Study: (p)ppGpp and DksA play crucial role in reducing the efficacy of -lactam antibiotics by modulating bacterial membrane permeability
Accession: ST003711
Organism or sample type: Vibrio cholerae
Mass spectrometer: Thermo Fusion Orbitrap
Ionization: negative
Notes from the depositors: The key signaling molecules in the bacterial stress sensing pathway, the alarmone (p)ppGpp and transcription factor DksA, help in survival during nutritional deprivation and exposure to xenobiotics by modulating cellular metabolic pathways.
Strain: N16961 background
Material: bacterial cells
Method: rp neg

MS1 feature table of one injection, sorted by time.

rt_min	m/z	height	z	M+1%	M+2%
9.80	571.039	1.9e4	-	-	-
9.80	556.986	1.9e4	-	-	-
9.80	693.017	1.7e4	-	-	-
9.80	657.036	1.6e4	-	-	-
9.80	703.512	1.6e4	-	-	-
9.80	605.024	1.6e4	-	-	-
9.80	677.006	1.5e4	-	-	-
9.80	699.008	1.5e4	-	-	-
9.80	727.039	1.4e4	-	-	-
9.80	364.984	1.3e4	-	-	-
9.83	511.001	3.3e4	-	-	-
9.83	564.992	3.2e4	-	-	-
9.83	507.007	3.0e4	-	-	-
9.83	513.018	2.9e4	-	-	-
9.83	478.994	2.7e4	-	-	-
9.83	536.998	2.5e4	-	-	-
9.83	607.021	2.2e4	-	-	-
9.83	545.024	2.1e4	-	-	-
9.83	667.002	1.9e4	-	-	-
9.83	593.005	1.9e4	-	-	-
9.83	612.993	1.8e4	-	-	-
9.83	614.989	1.8e4	-	-	-
9.83	544.986	1.8e4	-	-	-
9.83	515.031	1.8e4	-	-	-
9.83	653.005	1.8e4	-	-	-
9.83	521.023	1.8e4	-	-	-
9.83	661.066	1.8e4	-	-	-
9.83	608.999	1.7e4	-	-	-
9.83	667.021	1.7e4	-	-	-
9.83	585.034	1.4e4	-	-	-
9.83	646.996	1.4e4	-	-	-
9.83	526.977	1.4e4	-	-	-
9.83	174.002	1.3e4	-	-	-
9.86	545.005	2.6e4	-	-	-
9.86	532.986	2.4e4	-	-	-
9.86	583.019	2.3e4	-	-	-
9.86	557.023	2.1e4	-	-	-
9.86	625.029	2.1e4	-	-	-
9.86	599.033	2.1e4	-	-	-
9.86	640.986	1.6e4	-	-	-
9.86	603.045	1.6e4	-	-	-
9.86	633.017	1.5e4	-	-	-
9.86	671.033	1.5e4	-	-	-
9.89	504.991	3.2e4	-	-	-
9.89	543.007	3.0e4	-	-	-
9.89	539.014	2.5e4	-	-	-
9.89	571.019	2.5e4	-	-	-
9.89	562.996	2.4e4	-	-	-
9.89	358.975	2.3e4	-	-	-
9.89	500.980	2.1e4	-	-	-
9.89	516.993	2.0e4	-	-	-
9.89	719.014	2.0e4	-	-	-
9.89	713.023	1.9e4	-	-	-
9.89	462.982	1.8e4	-	-	-
9.89	573.017	1.8e4	-	-	-
9.89	539.032	1.7e4	-	-	-
9.89	603.025	1.7e4	-	-	-
9.89	448.985	1.6e4	-	-	-
9.89	524.980	1.5e4	-	-	-
9.89	130.983	1.4e4	-	-	-
9.92	548.998	3.4e4	-	-	-
9.92	551.013	3.4e4	-	-	-
9.92	396.216	2.8e4	-	-	-
9.92	499.002	2.8e4	-	-	-
9.92	559.001	2.7e4	-	-	-
9.92	492.991	2.3e4	-	-	-
9.92	589.010	2.2e4	-	-	-
9.92	601.010	2.0e4	-	-	-
9.92	488.980	2.0e4	-	-	-
9.92	621.036	1.9e4	-	-	-
9.92	591.009	1.9e4	-	-	-
9.92	582.983	1.8e4	-	-	-
9.92	657.018	1.8e4	-	-	-
9.92	565.028	1.7e4	-	-	-
9.92	641.005	1.6e4	-	-	-
9.92	512.979	1.5e4	-	-	-
9.92	623.014	1.5e4	-	-	-
9.92	675.027	1.4e4	-	-	-
9.92	550.977	1.3e4	-	-	-
9.92	578.989	1.3e4	-	-	-
9.92	635.051	1.2e4	-	-	-
9.92	609.037	1.1e4	-	-	-
9.95	524.998	2.8e4	-	-	-
9.95	484.985	2.4e4	-	-	-
9.95	560.998	2.4e4	-	-	-
9.95	557.005	2.2e4	-	-	-
9.95	576.992	1.9e4	-	-	-
9.95	704.999	1.6e4	-	-	-
9.95	679.001	1.6e4	-	-	-
9.95	452.978	1.5e4	-	-	-
9.95	653.042	1.5e4	-	-	-
9.95	555.026	1.3e4	-	-	-
9.95	534.983	1.2e4	-	-	-
9.95	765.036	1.2e4	-	-	-
9.98	772.467	3.1e4	-	-	-
9.98	472.985	2.9e4	-	-	-
9.98	563.014	2.6e4	-	-	-
9.98	581.005	2.3e4	-	-	-
9.98	634.995	2.3e4	-	-	-
9.98	393.172	2.0e4	-	-	-
9.98	607.001	1.8e4	-	-	-
9.98	673.031	1.6e4	-	-	-
9.98	554.989	1.6e4	-	-	-
9.98	566.989	1.6e4	-	-	-
9.98	615.026	1.4e4	-	-	-
9.98	769.011	1.3e4	-	-	-
9.98	256.986	1.0e4	-	-	-
10.01	788.478	3.3e4	-	-	-
10.01	569.003	3.2e4	-	-	-
10.01	621.016	2.1e4	-	-	-
10.01	751.020	1.8e4	-	-	-
10.01	639.027	1.8e4	-	-	-
10.01	675.008	1.4e4	-	-	-
10.01	814.494	1.2e4	-	-	-
10.01	284.997	1.2e4	-	-	-
10.01	665.023	1.1e4	-	-	-
10.01	251.093	1.1e4	-	-	-
10.04	509.289	2.7e4	-	-	-
10.04	671.466	2.6e4	1	42	-
10.04	586.994	1.9e4	-	-	-
10.04	737.004	1.3e4	-	-	-
10.04	440.978	1.2e4	-	-	-
10.04	604.985	8.9e3	-	-	-
10.07	632.430	2.3e4	-	-	-
10.07	799.487	2.3e4	1	50	-
10.07	506.325	2.2e4	-	-	-
10.07	773.471	1.9e4	-	-	-
10.07	542.989	1.7e4	-	-	-
10.07	146.923	1.3e4	-	-	-
10.07	683.013	1.1e4	-	-	-
10.10	785.516	2.3e4	-	-	-
10.10	428.978	1.8e4	-	-	-
10.10	639.007	1.6e4	-	-	-
10.10	695.478	1.4e4	-	-	-
10.10	844.467	1.3e4	-	-	-
10.10	656.998	1.1e4	-	-	-
10.10	502.975	1.1e4	-	-	-
10.10	252.991	8.7e3	-	-	-
10.13	453.226	2.2e4	-	-	-
10.13	773.534	1.8e4	-	-	-
10.13	598.996	1.6e4	-	-	-
10.13	689.024	1.4e4	-	-	-
10.13	228.991	1.3e4	-	-	-
10.13	247.001	1.2e4	-	-	-
10.13	296.997	1.0e4	-	-	-
10.13	279.007	9.4e3	-	-	-
10.16	619.001	1.6e4	-	-	-
10.16	522.982	1.5e4	-	-	-
10.16	307.138	1.2e4	-	-	-
10.16	711.007	1.1e4	-	-	-
10.16	739.020	8.4e3	-	-	-
10.19	377.273	1.2e4	-	-	-
10.19	680.998	1.1e4	-	-	-
10.19	303.007	9.2e3	-	-	-
10.25	497.252	9.8e3	-	-	-
10.28	401.123	3.2e4	-	-	-
10.34	70.117	1.4e4	-	-	-
10.34	285.207	6.9e3	-	-	-
10.36	297.090	2.6e4	-	-	-
10.36	269.212	2.6e4	-	-	-
10.36	265.205	7.5e3	-	-	-
10.36	647.014	6.8e3	-	-	-
10.36	231.006	5.9e3	-	-	-
10.36	317.004	5.7e3	-	-	-
10.39	433.128	2.1e4	-	-	-
10.39	298.522	2.0e4	-	-	-
10.39	295.794	2.0e4	-	-	-
10.39	382.131	1.3e4	-	-	-
10.39	484.276	8.2e3	-	-	-
10.39	337.009	7.1e3	-	-	-
10.39	487.000	6.0e3	-	-	-
10.39	306.982	4.9e3	-	-	-
10.42	297.213	2.3e4	-	-	-
10.42	297.095	1.2e4	-	-	-
10.42	206.989	7.0e3	-	-	-
10.42	447.008	6.5e3	-	-	-
10.45	323.259	2.3e4	-	-	-
10.45	986.652	1.0e4	-	-	-
10.45	449.023	8.7e3	-	-	-
10.45	751.488	6.9e3	-	-	-
10.45	99.009	6.4e3	-	-	-
10.45	371.015	6.0e3	-	-	-
10.45	493.011	5.7e3	-	-	-
10.45	146.961	5.5e3	-	-	-
10.45	103.003	5.2e3	-	-	-
10.45	322.977	4.8e3	-	-	-
10.45	316.987	4.4e3	-	-	-
10.45	648.993	4.4e3	-	-	-
10.48	702.472	1.6e4	1	55	-
10.48	691.500	1.6e4	-	-	-
10.48	660.460	1.4e4	-	-	-
10.48	321.153	1.0e4	-	-	-
10.48	173.082	7.9e3	-	-	-
10.48	533.042	7.7e3	-	-	-
10.48	789.482	7.4e3	-	-	-
10.48	267.006	6.8e3	-	-	-
10.48	389.005	6.4e3	-	-	-
10.48	579.008	6.3e3	-	-	-
10.48	645.019	5.7e3	-	-	-
10.48	178.994	5.7e3	-	-	-
